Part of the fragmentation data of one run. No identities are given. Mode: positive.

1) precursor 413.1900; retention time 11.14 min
111.0232/3,119.0584/31,129.0307/14,133.0330/25,134.0196/4
145.0525/3,151.0224/3,173.0602/7,199.1009/11,215.0640/8
227.0714/6,245.0970/13,261.1000/5,263.1062/15,277.2060/2
279.1274/100,395.2238/41,396.2425/2

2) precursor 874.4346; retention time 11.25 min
282.9491/8,553.3882/3,559.2487/6,569.2272/18,606.0039/3
606.6071/2,607.2653/7,614.5484/11,675.3662/4,689.5538/24
737.3352/3,740.3029/26,741.3232/100,755.4316/2,761.3374/4
765.5040/3,773.5895/7,787.5109/7,793.4006/3,811.4419/2
814.4473/2,821.3541/5,827.0386/3,830.5574/3,838.3699/3
839.5228/12,856.4352/20,857.3095/36

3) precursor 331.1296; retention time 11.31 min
83.0509/8,101.0354/4,174.9934/55,180.9818/5,226.9956/6
231.0431/32,249.1047/3,252.9745/3,257.1186/2,261.1874/2
271.1438/3,274.0980/3,275.0425/100,285.1488/5,289.1214/3
295.1485/4,301.1646/2,303.1456/6,312.2143/7,313.1459/32
314.1187/2

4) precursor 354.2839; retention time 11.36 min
103.0582/100,175.0444/76,337.1310/47

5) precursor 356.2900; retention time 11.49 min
103.0597/100,104.0514/48,105.0469/29,175.0620/48,176.0725/49
177.0925/51,267.0128/3,267.9678/7,338.1092/20,339.1913/83

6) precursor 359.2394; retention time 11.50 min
231.1408/3,238.0549/3,253.1569/3,257.0575/3,262.8206/3
269.0602/3,271.0810/5,275.1577/3,277.1233/4,285.1232/9
287.1081/5,289.1091/3,295.2354/3,297.1961/3,299.1465/10
301.2273/3,303.1177/24,313.2224/14,315.1510/6,317.1406/6
321.2007/7,323.1688/9,324.1529/2,327.0229/6,331.2639/8
340.2531/6,341.1896/100,342.1756/13

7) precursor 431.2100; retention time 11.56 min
119.0159/12,119.9878/3,133.0305/8,134.0256/5,135.0248/8
279.0917/7,280.0673/7,281.1353/11,297.0878/28,311.2248/4
318.9335/11,320.9048/16,343.0556/8,356.2400/7,357.1879/52
368.2904/5,371.2649/6,375.1479/6,385.2060/22,395.2612/8
396.2303/9,399.2750/4,403.2100/5,412.3127/5,413.2127/100
414.1763/51,415.0075/12,431.2160/5

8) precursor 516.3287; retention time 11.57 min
305.1434/4,373.1597/11,443.2527/46,457.2197/4,481.2239/2
498.2857/8,499.2977/100,507.4606/2

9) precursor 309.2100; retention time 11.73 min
133.0358/4,147.0301/2,151.1364/2,165.0845/2,175.0876/3
179.1583/3,195.1275/2,207.1162/5,221.0672/6,225.1055/8
227.2053/8,231.1369/5,235.1715/7,239.1550/5,241.1819/2
249.1629/13,251.1367/3,253.1299/65,263.1873/11,265.1914/3
267.1297/8,273.2200/7,277.1653/100,281.1830/37,291.1606/77

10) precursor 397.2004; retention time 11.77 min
110.9854/2,119.0145/100,132.9871/24,199.1183/2,223.0292/2
229.0166/5,247.0420/14,263.0452/18,271.0808/3,277.0411/6
323.0749/5,351.1440/2,361.1688/3,379.1523/15

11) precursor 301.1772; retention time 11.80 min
173.1232/4,187.0974/2,201.0968/2,203.1099/4,213.1151/2
215.1269/2,217.0889/6,226.9993/5,231.1895/5,240.2714/4
241.1636/9,243.1765/3,244.1695/2,245.0860/13,255.1540/21
256.1883/2,257.1811/5,259.1484/7,265.1883/7,269.1640/4
271.1149/2,273.1426/15,282.1656/5,283.1411/100,284.1541/7

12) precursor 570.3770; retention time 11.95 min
184.0036/6,207.9252/4,311.1908/4,385.2616/20,411.2041/3
423.1223/18,429.3224/5,441.2273/3,456.2745/5,459.1307/5
465.2747/4,476.1978/4,481.3644/7,483.3918/5,497.2707/4
505.5996/3,510.3200/4,514.2145/4,524.3641/7,526.3368/6
534.3051/4,535.2392/14,540.3580/6,552.2830/65,553.3159/100
554.0909/6,561.2554/6,562.0942/4

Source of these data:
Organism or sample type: Homo sapiens
Instrument: LTQ Orbitrap Velos
Preparation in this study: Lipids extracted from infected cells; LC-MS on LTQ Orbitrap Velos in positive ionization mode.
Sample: material: cells; strain: 2B4; time: 36 h post-infection; treatment: icSARS-CoV infection; dose: MOI 5; method: lipidomics, positive ionization, LTQ Orbitrap Velos
Data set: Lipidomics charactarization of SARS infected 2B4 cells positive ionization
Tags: proteomics
